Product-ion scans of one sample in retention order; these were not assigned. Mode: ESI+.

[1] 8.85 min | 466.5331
215.258/141, 270.274/34, 270.314/58, 298.355/81, 464.445/89, 466.535/1000

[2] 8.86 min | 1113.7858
508.457/13, 523.399/28, 537.538/24, 781.525/19, 999.678/18, 1108.833/24, 1110.151/17, 1110.848/17, 1111.845/20, 1113.789/1000

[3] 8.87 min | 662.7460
325.793/209, 354.399/1000, 354.438/746, 594.350/433, 601.152/567, 603.777/269, 603.852/283, 604.557/313, 604.658/298, 606.182/537, 620.357/955, 660.489/970

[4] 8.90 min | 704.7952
254.286/11, 296.327/10, 451.511/9, 452.491/12, 452.529/6, 474.283/6, 479.542/5, 508.576/6, 536.621/10, 613.961/15, 681.046/10, 704.805/1000

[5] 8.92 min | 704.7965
296.332/16, 299.344/8, 387.215/11, 450.502/6, 452.519/13, 452.549/12, 454.266/6, 478.562/10, 480.559/10, 481.555/7, 539.635/10, 551.661/11, 622.211/7, 628.052/7, 700.751/5, 701.829/8, 702.927/10, 704.802/1000

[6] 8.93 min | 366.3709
161.138/708, 219.218/1000, 226.220/611, 240.230/628, 300.344/451

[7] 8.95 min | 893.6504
378.152/8, 888.112/8, 889.707/9, 890.628/10, 890.711/14, 891.608/7, 891.926/7, 893.651/1000

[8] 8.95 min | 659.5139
354.409/395, 378.966/64, 659.508/1000

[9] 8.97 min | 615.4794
193.093/50, 271.249/73, 351.116/62, 555.618/52, 592.374/40, 612.503/37, 615.477/1000

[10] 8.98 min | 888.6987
177.114/1000, 221.130/519, 310.009/948, 413.381/441, 550.611/195, 550.648/779, 745.577/974, 821.584/467, 885.717/428

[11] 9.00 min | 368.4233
368.392/259, 368.424/1000

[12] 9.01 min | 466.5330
214.257/114, 386.456/64, 466.535/1000

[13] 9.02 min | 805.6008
340.387/24, 773.899/35, 801.884/74, 802.846/80, 803.864/188, 804.042/21, 805.598/1000

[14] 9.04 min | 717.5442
123.117/8, 714.241/6, 714.598/9, 717.548/1000

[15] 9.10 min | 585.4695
583.545/11, 585.476/1000

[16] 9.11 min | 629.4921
337.262/83, 540.104/62, 616.912/51, 622.313/56, 629.497/1000

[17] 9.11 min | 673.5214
559.497/140, 673.524/1000

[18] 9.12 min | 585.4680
584.613/20, 585.473/1000

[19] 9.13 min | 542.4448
539.626/298, 542.443/1000

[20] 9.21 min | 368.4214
199.146/191, 368.421/1000

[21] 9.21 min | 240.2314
98.144/47, 198.227/151, 240.235/1000

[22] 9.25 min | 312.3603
82.025/64, 95.085/41, 237.150/32, 269.301/67, 310.312/102, 312.359/1000

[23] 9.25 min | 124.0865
123.097/170, 123.964/129, 124.086/1000, 124.555/188

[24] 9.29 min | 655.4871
236.239/73, 245.220/57, 375.254/292, 655.483/1000

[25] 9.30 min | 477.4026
98.983/1000, 140.010/219, 146.892/61, 351.256/174, 475.289/223

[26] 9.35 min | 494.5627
249.795/63, 267.013/119, 325.799/68, 352.263/63, 404.825/139, 407.806/51, 417.796/84, 457.315/75, 471.795/67, 472.793/78, 485.527/22, 489.813/89, 494.563/1000

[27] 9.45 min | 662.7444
355.411/34, 356.049/24, 411.482/51, 496.276/31, 550.617/61, 590.501/48, 662.749/1000

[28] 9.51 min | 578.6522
270.320/52, 298.343/31, 326.383/63, 521.361/49, 575.616/27, 576.423/130, 576.651/97, 578.659/1000

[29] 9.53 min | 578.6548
229.122/13, 298.346/98, 315.183/43, 324.376/41, 326.386/77, 367.400/12, 445.886/29, 521.362/25, 575.175/17, 576.643/119, 578.661/1000

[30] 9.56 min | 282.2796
97.101/202, 111.121/247, 138.904/144, 182.192/33, 240.274/348, 282.283/1000

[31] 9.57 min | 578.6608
228.107/46, 298.356/48, 564.537/206, 565.717/15, 576.650/135, 578.665/1000

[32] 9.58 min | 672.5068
185.150/72, 284.000/35, 564.501/55, 594.217/37, 604.475/87, 604.531/1000, 605.537/685, 605.591/56, 606.542/167, 636.472/70, 639.454/34, 669.526/69, 670.594/43

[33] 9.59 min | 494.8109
268.298/473, 272.321/488, 290.788/433, 298.343/260, 303.288/425, 318.798/417, 414.959/276, 424.820/1000, 471.791/535, 477.514/693

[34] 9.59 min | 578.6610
135.118/54, 264.270/208, 265.250/57, 282.242/53, 282.279/260, 296.323/43, 298.283/76, 300.285/282, 318.303/140, 324.291/117, 326.342/52, 326.392/68, 546.530/80, 564.532/372, 575.624/40, 576.435/39, 576.650/130, 578.660/1000

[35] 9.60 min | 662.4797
604.478/141, 604.534/882, 605.530/1000, 606.484/153, 606.528/292, 606.692/131, 659.502/216, 662.478/397

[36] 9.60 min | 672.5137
265.072/21, 563.397/37, 593.466/25, 604.529/1000, 605.534/434, 606.535/147, 670.597/30

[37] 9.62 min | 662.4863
80.947/107, 354.412/73, 382.436/98, 604.526/1000, 605.529/348, 606.558/40, 659.519/48, 662.488/335

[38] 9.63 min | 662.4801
80.947/182, 296.292/154, 355.403/141, 384.168/143, 419.024/45, 604.530/1000, 605.518/599, 606.566/212, 656.770/49, 657.117/39, 659.529/128, 662.485/788

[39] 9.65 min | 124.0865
123.089/111, 123.110/79, 124.088/1000

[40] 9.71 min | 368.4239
368.235/205, 368.424/1000, 368.891/117

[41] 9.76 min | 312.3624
277.969/29, 310.314/186, 312.363/1000

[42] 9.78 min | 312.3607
246.024/49, 312.364/1000

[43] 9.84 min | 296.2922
126.150/44, 225.042/154, 226.952/342, 228.121/1000, 254.161/122, 296.294/749

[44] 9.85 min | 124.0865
123.092/187, 123.965/133, 124.087/1000, 124.253/18

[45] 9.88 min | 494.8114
158.965/907, 244.108/388, 305.785/574, 318.793/380, 363.801/256, 381.331/426, 447.422/504, 447.780/698, 451.797/543, 451.995/465, 489.803/186, 490.795/1000, 492.126/659

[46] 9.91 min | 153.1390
125.082/180, 153.137/1000

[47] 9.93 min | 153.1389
153.103/165, 153.139/1000, 153.179/237

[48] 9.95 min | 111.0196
89.000/369, 94.062/446, 102.095/180, 111.017/1000

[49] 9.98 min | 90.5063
77.999/134, 79.000/373, 79.994/241, 82.969/64, 82.997/79, 83.997/102, 84.993/89, 87.004/126, 88.004/1000, 88.866/31, 89.002/281

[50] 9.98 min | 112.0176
79.998/76, 88.004/310, 90.003/52, 91.006/120, 92.003/92, 93.004/40, 97.010/405, 98.009/93, 98.966/41, 98.996/58, 100.014/577, 100.907/48, 100.956/99, 101.010/451, 106.015/142, 109.018/239, 110.014/116, 112.018/1000

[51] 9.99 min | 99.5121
74.939/133, 74.973/142, 78.999/432, 79.016/177, 83.996/138, 84.990/115, 86.945/119, 87.003/743, 88.003/780, 89.001/646, 89.087/130, 90.007/283, 90.949/118, 93.000/230, 94.002/116, 96.009/137, 97.009/1000, 98.007/224

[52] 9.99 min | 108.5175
86.005/903, 87.003/548, 89.006/559, 90.952/441, 96.009/645, 98.014/1000, 99.943/129

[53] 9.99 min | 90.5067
77.996/88, 78.998/446, 83.996/127, 87.003/787, 88.005/1000, 89.001/357

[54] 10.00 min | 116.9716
90.950/302, 92.962/314, 98.960/305, 99.967/227, 103.956/337, 108.958/445, 109.960/96, 110.954/203, 114.965/104, 116.974/1000

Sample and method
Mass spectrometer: maXis
Preparation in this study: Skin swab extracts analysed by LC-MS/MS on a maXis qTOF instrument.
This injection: material: Aveeno body product (lotion); run type: standard
Project: skin swabs
Keywords: skin swabs, lesions
MassIVE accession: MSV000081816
